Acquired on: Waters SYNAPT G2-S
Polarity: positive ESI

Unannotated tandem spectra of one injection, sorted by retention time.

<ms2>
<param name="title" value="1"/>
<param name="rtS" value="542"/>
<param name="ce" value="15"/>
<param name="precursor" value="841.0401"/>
<peakList>
<peak mass="826.2635" height="100"/>
<peak mass="827.0320" height="97"/>
<peak mass="833.7070" height="88"/>
<peak mass="823.5513" height="73"/>
<peak mass="821.2021" height="67"/>
<peak mass="129.1026" height="65"/>
<peak mass="86.0969" height="65"/>
<peak mass="829.0303" height="64"/>
<peak mass="757.8160" height="59"/>
<peak mass="772.6727" height="57"/>
<peak mass="768.9457" height="56"/>
<peak mass="732.4086" height="52"/>
<peak mass="829.3457" height="49"/>
<peak mass="838.3794" height="48"/>
</peakList>
</ms2>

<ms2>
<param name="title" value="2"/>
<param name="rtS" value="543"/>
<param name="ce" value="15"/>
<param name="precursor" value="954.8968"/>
<peakList>
<peak mass="953.0417" height="100"/>
<peak mass="917.8952" height="66"/>
<peak mass="947.5942" height="63"/>
<peak mass="937.0169" height="58"/>
<peak mass="928.9153" height="58"/>
<peak mass="950.5189" height="56"/>
<peak mass="847.1741" height="55"/>
<peak mass="891.2168" height="53"/>
<peak mass="949.7607" height="50"/>
<peak mass="848.8307" height="50"/>
<peak mass="943.8848" height="50"/>
<peak mass="925.9812" height="50"/>
<peak mass="953.2333" height="49"/>
<peak mass="909.4083" height="49"/>
</peakList>
</ms2>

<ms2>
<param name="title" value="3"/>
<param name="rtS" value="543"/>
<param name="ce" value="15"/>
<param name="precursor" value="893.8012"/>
<peakList>
<peak mass="880.1703" height="100"/>
<peak mass="878.5761" height="92"/>
<peak mass="129.1019" height="85"/>
<peak mass="827.0008" height="78"/>
<peak mass="871.5177" height="70"/>
<peak mass="861.9946" height="70"/>
<peak mass="84.0816" height="69"/>
<peak mass="866.6232" height="63"/>
<peak mass="821.5906" height="62"/>
<peak mass="873.9561" height="61"/>
<peak mass="891.7198" height="59"/>
<peak mass="778.6290" height="55"/>
<peak mass="824.4927" height="53"/>
<peak mass="789.1957" height="52"/>
</peakList>
</ms2>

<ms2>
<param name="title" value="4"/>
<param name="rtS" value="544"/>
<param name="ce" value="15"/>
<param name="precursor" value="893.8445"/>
<peakList>
<peak mass="774.7366" height="100"/>
<peak mass="838.3362" height="86"/>
<peak mass="893.8465" height="67"/>
<peak mass="868.1384" height="59"/>
<peak mass="870.1888" height="54"/>
<peak mass="841.2457" height="50"/>
<peak mass="129.1029" height="49"/>
<peak mass="157.9240" height="48"/>
<peak mass="800.9656" height="48"/>
<peak mass="120.0805" height="47"/>
<peak mass="882.9390" height="46"/>
<peak mass="846.7961" height="44"/>
<peak mass="840.8810" height="44"/>
<peak mass="736.7558" height="44"/>
</peakList>
</ms2>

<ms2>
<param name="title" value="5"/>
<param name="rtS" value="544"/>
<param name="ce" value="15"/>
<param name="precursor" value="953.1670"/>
<peakList>
<peak mass="820.9254" height="100"/>
<peak mass="898.0819" height="91"/>
<peak mass="877.6515" height="90"/>
<peak mass="129.1033" height="87"/>
<peak mass="898.9561" height="83"/>
<peak mass="890.7794" height="72"/>
<peak mass="941.0260" height="72"/>
<peak mass="923.9328" height="70"/>
<peak mass="878.9081" height="68"/>
<peak mass="816.2963" height="65"/>
<peak mass="832.7168" height="63"/>
<peak mass="760.4948" height="62"/>
<peak mass="872.0118" height="61"/>
<peak mass="777.6174" height="60"/>
</peakList>
</ms2>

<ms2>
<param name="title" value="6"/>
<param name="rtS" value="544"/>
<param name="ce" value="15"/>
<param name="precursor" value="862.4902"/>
<peakList>
<peak mass="823.2100" height="100"/>
<peak mass="784.7197" height="95"/>
<peak mass="719.8711" height="94"/>
<peak mass="120.0818" height="82"/>
<peak mass="815.9183" height="70"/>
<peak mass="136.0768" height="69"/>
<peak mass="804.1988" height="69"/>
<peak mass="828.1124" height="67"/>
<peak mass="791.1367" height="61"/>
<peak mass="626.3555" height="59"/>
<peak mass="721.5851" height="59"/>
<peak mass="848.8298" height="58"/>
<peak mass="819.2646" height="56"/>
<peak mass="842.9516" height="55"/>
</peakList>
</ms2>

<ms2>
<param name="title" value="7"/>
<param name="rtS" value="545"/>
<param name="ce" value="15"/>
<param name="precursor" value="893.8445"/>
<peakList>
<peak mass="731.8853" height="100"/>
<peak mass="120.0807" height="89"/>
<peak mass="886.3385" height="87"/>
<peak mass="831.7348" height="86"/>
<peak mass="871.5712" height="82"/>
<peak mass="861.7510" height="77"/>
<peak mass="883.0363" height="73"/>
<peak mass="827.0184" height="68"/>
<peak mass="869.0608" height="62"/>
<peak mass="129.1026" height="59"/>
<peak mass="853.8386" height="56"/>
<peak mass="870.1754" height="56"/>
<peak mass="799.8892" height="53"/>
<peak mass="839.8288" height="53"/>
</peakList>
</ms2>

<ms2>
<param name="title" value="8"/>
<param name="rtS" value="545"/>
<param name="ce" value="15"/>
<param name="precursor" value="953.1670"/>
<peakList>
<peak mass="948.6639" height="100"/>
<peak mass="747.5657" height="97"/>
<peak mass="902.5294" height="93"/>
<peak mass="717.3625" height="70"/>
<peak mass="922.2604" height="63"/>
<peak mass="933.0370" height="60"/>
<peak mass="858.5077" height="58"/>
<peak mass="950.6774" height="57"/>
<peak mass="813.8284" height="56"/>
<peak mass="896.6716" height="55"/>
<peak mass="791.0052" height="49"/>
<peak mass="937.3752" height="44"/>
<peak mass="950.8506" height="44"/>
<peak mass="910.0872" height="44"/>
</peakList>
</ms2>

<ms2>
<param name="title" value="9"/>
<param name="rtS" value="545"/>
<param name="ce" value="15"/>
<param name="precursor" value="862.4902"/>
<peakList>
<peak mass="723.3145" height="100"/>
<peak mass="209.8638" height="100"/>
<peak mass="860.6414" height="99"/>
<peak mass="785.0818" height="57"/>
<peak mass="740.0849" height="51"/>
<peak mass="850.9988" height="48"/>
<peak mass="829.7610" height="47"/>
<peak mass="120.0817" height="45"/>
<peak mass="851.9745" height="45"/>
<peak mass="803.5255" height="45"/>
<peak mass="822.2339" height="45"/>
<peak mass="786.8334" height="43"/>
<peak mass="853.4619" height="42"/>
<peak mass="858.9168" height="42"/>
</peakList>
</ms2>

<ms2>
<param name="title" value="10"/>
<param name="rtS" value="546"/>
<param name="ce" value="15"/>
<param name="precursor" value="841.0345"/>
<peakList>
<peak mass="66.8869" height="100"/>
<peak mass="811.4451" height="97"/>
<peak mass="833.5164" height="92"/>
<peak mass="104.9789" height="90"/>
<peak mass="784.3047" height="88"/>
<peak mass="803.9216" height="87"/>
<peak mass="129.1036" height="84"/>
<peak mass="830.8792" height="81"/>
<peak mass="172.9595" height="78"/>
<peak mass="799.2534" height="77"/>
<peak mass="787.0822" height="76"/>
<peak mass="830.0902" height="72"/>
<peak mass="827.4755" height="70"/>
<peak mass="56.0751" height="59"/>
</peakList>
</ms2>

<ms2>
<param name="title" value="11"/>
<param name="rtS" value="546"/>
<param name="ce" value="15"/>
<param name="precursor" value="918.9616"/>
<peakList>
<peak mass="874.8610" height="100"/>
<peak mass="793.6807" height="79"/>
<peak mass="866.2994" height="65"/>
<peak mass="877.0621" height="62"/>
<peak mass="917.3287" height="62"/>
<peak mass="908.6240" height="48"/>
<peak mass="918.9681" height="47"/>
<peak mass="867.6597" height="46"/>
<peak mass="705.3792" height="44"/>
<peak mass="732.8033" height="43"/>
<peak mass="875.1344" height="42"/>
<peak mass="909.1183" height="36"/>
<peak mass="136.0775" height="36"/>
<peak mass="907.6891" height="36"/>
</peakList>
</ms2>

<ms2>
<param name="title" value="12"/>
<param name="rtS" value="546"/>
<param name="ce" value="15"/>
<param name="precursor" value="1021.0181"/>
<peakList>
<peak mass="948.7329" height="100"/>
<peak mass="975.8987" height="99"/>
<peak mass="969.9604" height="92"/>
<peak mass="1009.1037" height="91"/>
<peak mass="976.3304" height="78"/>
<peak mass="1018.8074" height="72"/>
<peak mass="745.2578" height="70"/>
<peak mass="1008.8972" height="64"/>
<peak mass="93.9196" height="64"/>
<peak mass="1005.7141" height="63"/>
<peak mass="939.9059" height="63"/>
<peak mass="899.0880" height="59"/>
<peak mass="969.1711" height="58"/>
<peak mass="1009.1757" height="57"/>
</peakList>
</ms2>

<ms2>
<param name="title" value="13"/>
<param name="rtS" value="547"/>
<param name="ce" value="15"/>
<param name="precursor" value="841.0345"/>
<peakList>
<peak mass="829.9709" height="100"/>
<peak mass="84.0816" height="91"/>
<peak mass="86.0965" height="83"/>
<peak mass="818.0111" height="79"/>
<peak mass="837.6850" height="77"/>
<peak mass="129.1021" height="61"/>
<peak mass="727.3922" height="60"/>
<peak mass="830.9212" height="57"/>
<peak mass="792.7361" height="55"/>
<peak mass="70.0660" height="54"/>
<peak mass="120.0822" height="52"/>
<peak mass="826.6412" height="51"/>
<peak mass="732.6357" height="51"/>
<peak mass="829.6600" height="46"/>
</peakList>
</ms2>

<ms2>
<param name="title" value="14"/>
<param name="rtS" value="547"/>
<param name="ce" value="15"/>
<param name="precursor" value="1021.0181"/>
<peakList>
<peak mass="1017.6015" height="100"/>
<peak mass="904.1236" height="80"/>
<peak mass="1010.4563" height="72"/>
<peak mass="950.0638" height="67"/>
<peak mass="1016.8297" height="66"/>
<peak mass="1004.7004" height="59"/>
<peak mass="979.9171" height="56"/>
<peak mass="937.3881" height="56"/>
<peak mass="986.7641" height="56"/>
<peak mass="945.5770" height="55"/>
<peak mass="986.1257" height="50"/>
<peak mass="995.9910" height="47"/>
<peak mass="1010.0901" height="47"/>
<peak mass="1017.3090" height="46"/>
</peakList>
</ms2>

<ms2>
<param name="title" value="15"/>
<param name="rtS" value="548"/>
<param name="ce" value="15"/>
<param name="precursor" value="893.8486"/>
<peakList>
<peak mass="892.1377" height="100"/>
<peak mass="787.1750" height="76"/>
<peak mass="784.4694" height="74"/>
<peak mass="70.9471" height="74"/>
<peak mass="887.0733" height="73"/>
<peak mass="830.1262" height="69"/>
<peak mass="834.7297" height="67"/>
<peak mass="807.9014" height="59"/>
<peak mass="889.5925" height="57"/>
<peak mass="856.9834" height="57"/>
<peak mass="863.3290" height="54"/>
<peak mass="806.9881" height="52"/>
<peak mass="816.5202" height="51"/>
<peak mass="858.5710" height="51"/>
</peakList>
</ms2>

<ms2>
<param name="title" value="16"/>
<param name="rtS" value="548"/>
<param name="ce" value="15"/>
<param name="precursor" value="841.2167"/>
<peakList>
<peak mass="822.4579" height="100"/>
<peak mass="129.1025" height="95"/>
<peak mass="702.6017" height="82"/>
<peak mass="86.0967" height="78"/>
<peak mass="825.4585" height="77"/>
<peak mass="120.0813" height="68"/>
<peak mass="804.3078" height="62"/>
<peak mass="831.3073" height="55"/>
<peak mass="84.0816" height="51"/>
<peak mass="814.1274" height="49"/>
<peak mass="716.5867" height="48"/>
<peak mass="831.1996" height="48"/>
<peak mass="839.1478" height="47"/>
<peak mass="830.0322" height="47"/>
</peakList>
</ms2>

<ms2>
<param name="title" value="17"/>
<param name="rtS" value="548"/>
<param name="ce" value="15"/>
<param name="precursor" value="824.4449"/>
<peakList>
<peak mass="739.1679" height="100"/>
<peak mass="776.3546" height="95"/>
<peak mass="86.0970" height="90"/>
<peak mass="120.0808" height="79"/>
<peak mass="791.1233" height="69"/>
<peak mass="818.7246" height="66"/>
<peak mass="84.0814" height="63"/>
<peak mass="779.7759" height="59"/>
<peak mass="586.8491" height="54"/>
<peak mass="800.7131" height="53"/>
<peak mass="751.4028" height="53"/>
<peak mass="802.7105" height="50"/>
<peak mass="778.4089" height="50"/>
<peak mass="756.2094" height="47"/>
</peakList>
</ms2>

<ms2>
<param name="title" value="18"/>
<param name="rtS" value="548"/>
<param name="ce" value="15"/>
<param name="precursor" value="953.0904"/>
<peakList>
<peak mass="946.2133" height="100"/>
<peak mass="948.0317" height="84"/>
<peak mass="743.9379" height="79"/>
<peak mass="939.7952" height="77"/>
<peak mass="876.6159" height="67"/>
<peak mass="912.0730" height="65"/>
<peak mass="877.4662" height="60"/>
<peak mass="951.3720" height="56"/>
<peak mass="936.3039" height="52"/>
<peak mass="129.1019" height="51"/>
<peak mass="926.5812" height="51"/>
<peak mass="866.5161" height="50"/>
<peak mass="950.9711" height="47"/>
<peak mass="921.1050" height="46"/>
</peakList>
</ms2>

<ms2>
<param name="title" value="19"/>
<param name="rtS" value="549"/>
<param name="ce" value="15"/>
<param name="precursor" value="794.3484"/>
<peakList>
<peak mass="775.2217" height="100"/>
<peak mass="129.1033" height="98"/>
<peak mass="84.0811" height="88"/>
<peak mass="785.3016" height="87"/>
<peak mass="86.0968" height="81"/>
<peak mass="791.3459" height="81"/>
<peak mass="120.0803" height="81"/>
<peak mass="786.6190" height="78"/>
<peak mass="744.8896" height="76"/>
<peak mass="783.0064" height="76"/>
<peak mass="789.7640" height="74"/>
<peak mass="607.5026" height="70"/>
<peak mass="717.4349" height="60"/>
<peak mass="783.0221" height="57"/>
</peakList>
</ms2>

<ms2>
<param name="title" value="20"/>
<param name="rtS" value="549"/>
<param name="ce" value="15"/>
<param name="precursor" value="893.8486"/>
<peakList>
<peak mass="214.7607" height="100"/>
<peak mass="883.8921" height="96"/>
<peak mass="888.2698" height="95"/>
<peak mass="86.0976" height="89"/>
<peak mass="818.8176" height="75"/>
<peak mass="879.3666" height="75"/>
<peak mass="886.7622" height="72"/>
<peak mass="891.3146" height="71"/>
<peak mass="754.2136" height="66"/>
<peak mass="889.8929" height="65"/>
<peak mass="823.5853" height="61"/>
<peak mass="878.2020" height="61"/>
<peak mass="817.8199" height="60"/>
<peak mass="631.9111" height="58"/>
</peakList>
</ms2>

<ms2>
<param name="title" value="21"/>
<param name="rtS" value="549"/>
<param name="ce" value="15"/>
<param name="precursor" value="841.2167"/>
<peakList>
<peak mass="797.0868" height="100"/>
<peak mass="712.7408" height="60"/>
<peak mass="812.5875" height="59"/>
<peak mass="806.3260" height="56"/>
<peak mass="839.3109" height="53"/>
<peak mass="821.6406" height="51"/>
<peak mass="86.0971" height="49"/>
<peak mass="801.7647" height="44"/>
<peak mass="129.1025" height="43"/>
<peak mass="789.1027" height="40"/>
<peak mass="711.1989" height="40"/>
<peak mass="754.1559" height="35"/>
<peak mass="817.9492" height="34"/>
<peak mass="761.5527" height="34"/>
</peakList>
</ms2>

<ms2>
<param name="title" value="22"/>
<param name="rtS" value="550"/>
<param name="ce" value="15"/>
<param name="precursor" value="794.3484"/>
<peakList>
<peak mass="785.4730" height="100"/>
<peak mass="129.1030" height="77"/>
<peak mass="120.0816" height="68"/>
<peak mass="70.0656" height="67"/>
<peak mass="86.0972" height="65"/>
<peak mass="727.5215" height="65"/>
<peak mass="682.5598" height="62"/>
<peak mass="732.0247" height="60"/>
<peak mass="777.2806" height="59"/>
<peak mass="662.3358" height="57"/>
<peak mass="631.4102" height="56"/>
<peak mass="763.8896" height="56"/>
<peak mass="768.0392" height="56"/>
<peak mass="84.0811" height="54"/>
</peakList>
</ms2>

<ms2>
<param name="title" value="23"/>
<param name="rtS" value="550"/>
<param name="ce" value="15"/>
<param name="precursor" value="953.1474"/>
<peakList>
<peak mass="116.9469" height="100"/>
<peak mass="933.1646" height="78"/>
<peak mass="940.1042" height="71"/>
<peak mass="858.9672" height="70"/>
<peak mass="928.1235" height="66"/>
<peak mass="911.9877" height="63"/>
<peak mass="944.9648" height="63"/>
<peak mass="951.3669" height="63"/>
<peak mass="798.0742" height="63"/>
<peak mass="926.1802" height="62"/>
<peak mass="931.7701" height="62"/>
<peak mass="871.8499" height="61"/>
<peak mass="892.4374" height="59"/>
<peak mass="902.8655" height="56"/>
</peakList>
</ms2>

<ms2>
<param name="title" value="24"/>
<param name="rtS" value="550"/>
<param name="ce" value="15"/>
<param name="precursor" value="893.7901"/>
<peakList>
<peak mass="889.5148" height="100"/>
<peak mass="891.9746" height="82"/>
<peak mass="871.5089" height="71"/>
<peak mass="881.7747" height="64"/>
<peak mass="863.8828" height="62"/>
<peak mass="129.1041" height="61"/>
<peak mass="824.2991" height="58"/>
<peak mass="883.5575" height="56"/>
<peak mass="856.9368" height="50"/>
<peak mass="863.9973" height="43"/>
<peak mass="893.7892" height="42"/>
<peak mass="803.4036" height="40"/>
<peak mass="869.6730" height="40"/>
<peak mass="885.9670" height="40"/>
</peakList>
</ms2>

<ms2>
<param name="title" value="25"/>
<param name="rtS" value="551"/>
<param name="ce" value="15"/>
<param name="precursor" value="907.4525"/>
<peakList>
<peak mass="841.8467" height="100"/>
<peak mass="804.6575" height="85"/>
<peak mass="817.3734" height="81"/>
<peak mass="754.2377" height="81"/>
<peak mass="902.9276" height="80"/>
<peak mass="892.8789" height="78"/>
<peak mass="828.3478" height="72"/>
<peak mass="903.9720" height="70"/>
<peak mass="822.8754" height="67"/>
<peak mass="730.7203" height="65"/>
<peak mass="819.4410" height="62"/>
<peak mass="817.7696" height="61"/>
<peak mass="870.9739" height="60"/>
<peak mass="880.2729" height="60"/>
</peakList>
</ms2>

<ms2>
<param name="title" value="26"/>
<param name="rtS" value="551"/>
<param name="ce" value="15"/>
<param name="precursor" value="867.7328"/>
<peakList>
<peak mass="818.5286" height="100"/>
<peak mass="845.6500" height="73"/>
<peak mass="811.0311" height="72"/>
<peak mass="120.0817" height="65"/>
<peak mass="698.3442" height="64"/>
<peak mass="820.6261" height="64"/>
<peak mass="779.6639" height="63"/>
<peak mass="136.0761" height="62"/>
<peak mass="865.2956" height="56"/>
<peak mass="864.6437" height="56"/>
<peak mass="86.0971" height="55"/>
<peak mass="786.3427" height="55"/>
<peak mass="739.6866" height="53"/>
<peak mass="129.1025" height="50"/>
</peakList>
</ms2>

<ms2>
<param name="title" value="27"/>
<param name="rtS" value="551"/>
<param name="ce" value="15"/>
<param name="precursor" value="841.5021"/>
<peakList>
<peak mass="129.1026" height="100"/>
<peak mass="759.0201" height="81"/>
<peak mass="824.4359" height="80"/>
<peak mass="836.2017" height="78"/>
<peak mass="803.6412" height="78"/>
<peak mass="734.5909" height="73"/>
<peak mass="742.7034" height="68"/>
<peak mass="805.3927" height="65"/>
<peak mass="839.5586" height="64"/>
<peak mass="86.0982" height="62"/>
<peak mass="828.7306" height="62"/>
<peak mass="743.9100" height="53"/>
<peak mass="711.6830" height="52"/>
<peak mass="829.6870" height="52"/>
</peakList>
</ms2>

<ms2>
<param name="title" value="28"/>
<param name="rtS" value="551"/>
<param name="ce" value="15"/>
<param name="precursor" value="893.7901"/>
<peakList>
<peak mass="844.4697" height="100"/>
<peak mass="884.4697" height="92"/>
<peak mass="882.5582" height="74"/>
<peak mass="808.1052" height="70"/>
<peak mass="120.0816" height="67"/>
<peak mass="819.5043" height="65"/>
<peak mass="882.2604" height="65"/>
<peak mass="814.1909" height="62"/>
<peak mass="750.2136" height="61"/>
<peak mass="889.3677" height="60"/>
<peak mass="824.5040" height="59"/>
<peak mass="889.9643" height="59"/>
<peak mass="84.0807" height="58"/>
<peak mass="86.0963" height="55"/>
</peakList>
</ms2>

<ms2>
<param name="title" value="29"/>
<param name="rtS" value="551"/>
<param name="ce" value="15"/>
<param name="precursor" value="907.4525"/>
<peakList>
<peak mass="875.7221" height="100"/>
<peak mass="834.1740" height="97"/>
<peak mass="904.0032" height="94"/>
<peak mass="889.1245" height="87"/>
<peak mass="894.0870" height="71"/>
<peak mass="848.3674" height="71"/>
<peak mass="899.6899" height="68"/>
<peak mass="869.9439" height="67"/>
<peak mass="904.3868" height="64"/>
<peak mass="830.0378" height="64"/>
<peak mass="895.0091" height="62"/>
<peak mass="896.7409" height="62"/>
<peak mass="752.5098" height="61"/>
<peak mass="780.5824" height="60"/>
</peakList>
</ms2>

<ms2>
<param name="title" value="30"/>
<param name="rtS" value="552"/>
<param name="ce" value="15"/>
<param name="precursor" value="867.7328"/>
<peakList>
<peak mass="812.1692" height="100"/>
<peak mass="863.9101" height="83"/>
<peak mass="841.3733" height="71"/>
<peak mass="820.1502" height="63"/>
<peak mass="852.5923" height="60"/>
<peak mass="129.1030" height="51"/>
<peak mass="856.8855" height="49"/>
<peak mass="120.0817" height="47"/>
<peak mass="858.9808" height="47"/>
<peak mass="688.8649" height="45"/>
<peak mass="718.9514" height="45"/>
<peak mass="835.3801" height="45"/>
<peak mass="836.5778" height="42"/>
<peak mass="838.5872" height="42"/>
</peakList>
</ms2>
